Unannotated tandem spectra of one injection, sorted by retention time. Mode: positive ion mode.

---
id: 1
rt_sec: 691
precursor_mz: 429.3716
peak_mz: [163.1114, 165.0907, 191.1070, 193.0199, 193.0563, 195.0354, 205.1219, 235.0677, 268.9498, 310.9979, 329.0077, 359.0280, 371.0545, 429.3730]
intensity: [5, 24, 3, 3, 6, 24, 4, 5, 2, 3, 7, 3, 46, 100]

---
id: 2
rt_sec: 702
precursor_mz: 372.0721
peak_mz: [116.9683, 184.8561, 195.0360, 196.0392, 268.9488, 269.9538, 286.0102, 296.0067, 310.9962, 311.9998, 329.0078, 330.0111, 354.0480, 356.0702]
intensity: [9, 10, 100, 99, 9, 10, 5, 4, 7, 21, 15, 43, 11, 10]

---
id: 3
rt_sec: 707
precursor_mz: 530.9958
peak_mz: [195.0352, 237.0828, 238.9995, 272.9756, 290.9863, 295.1360, 337.0433, 380.8962, 429.0454, 448.9935, 470.9886, 471.0582, 472.9622, 530.9965]
intensity: [6, 19, 7, 5, 5, 6, 19, 5, 9, 100, 8, 8, 13, 77]

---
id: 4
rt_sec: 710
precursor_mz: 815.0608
peak_mz: [427.0117, 445.0221, 603.0289, 621.0390, 797.0590, 815.0693]
intensity: [22, 37, 100, 98, 70, 54]

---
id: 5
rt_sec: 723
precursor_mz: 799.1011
peak_mz: [217.0176, 393.0361, 411.0468, 587.0579, 605.0743, 781.0827, 799.1035]
intensity: [52, 3, 100, 8, 39, 3, 19]

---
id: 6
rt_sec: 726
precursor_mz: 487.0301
peak_mz: [146.8728, 148.8886, 232.9827, 250.9925, 269.0038, 287.0148, 324.9088, 342.9182, 360.9282, 427.0123, 445.0227, 463.0317, 487.0328]
intensity: [7, 4, 7, 9, 17, 3, 5, 14, 12, 42, 100, 2, 32]

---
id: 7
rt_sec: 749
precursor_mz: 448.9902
peak_mz: [59.0634, 195.0360, 232.9907, 238.9996, 254.9752, 254.9945, 272.9757, 278.9931, 290.9869, 318.9861, 364.9023, 380.8969, 431.0185, 448.9943]
intensity: [6, 4, 3, 5, 13, 15, 6, 3, 7, 5, 4, 5, 3, 100]

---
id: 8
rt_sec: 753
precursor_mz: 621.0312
peak_mz: [146.8729, 232.9842, 250.9931, 269.0043, 324.9071, 342.9182, 360.9282, 427.0117, 445.0224, 459.0380, 487.0692, 560.9925, 603.0302, 621.0403]
intensity: [3, 3, 3, 5, 4, 10, 9, 33, 69, 2, 2, 2, 51, 100]

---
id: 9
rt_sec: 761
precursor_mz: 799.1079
peak_mz: [217.0176, 393.0354, 411.0464, 587.0565, 605.0745, 781.0837, 799.1031]
intensity: [51, 3, 100, 9, 36, 4, 18]

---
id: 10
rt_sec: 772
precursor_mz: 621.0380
peak_mz: [232.9859, 250.9950, 269.0061, 324.9070, 342.9180, 360.9283, 427.0114, 445.0225, 579.5355, 603.0303, 621.0417]
intensity: [2, 3, 4, 3, 6, 5, 21, 48, 100, 35, 63]

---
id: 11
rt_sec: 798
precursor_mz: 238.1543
peak_mz: [84.0822, 116.9678, 117.9716, 136.9222, 154.0616, 154.0966, 169.8943, 195.0356, 196.0392, 196.1093, 196.1444, 196.9174, 221.1534, 238.1555]
intensity: [7, 20, 11, 4, 5, 6, 5, 50, 100, 11, 16, 12, 4, 43]

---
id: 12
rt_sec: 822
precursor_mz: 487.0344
peak_mz: [146.8728, 148.8892, 232.9832, 250.9938, 269.0045, 287.0165, 324.9078, 342.9181, 358.9097, 360.9286, 427.0117, 445.0227, 459.0388, 487.0343]
intensity: [7, 3, 4, 8, 21, 3, 3, 13, 2, 12, 35, 100, 2, 26]

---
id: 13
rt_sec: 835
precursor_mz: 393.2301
peak_mz: [148.8881, 149.0230, 167.0336, 195.0367, 234.9620, 269.0043, 290.9171, 308.9303, 310.1848, 311.0144, 332.9268, 332.9631, 352.0432, 374.9420]
intensity: [5, 100, 10, 15, 6, 12, 5, 5, 5, 13, 9, 5, 7, 10]

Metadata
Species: Mus musculus
Time: 10.4 months of age
Treatment: control diet (maternal)
Material: plasma
Method: QTOF positive mode
Dataset: Metabolomics Workbench ST000779 - GNPS - Lipidomics pilot project for mice exposure to bisphenol A and high fat diets
MassIVE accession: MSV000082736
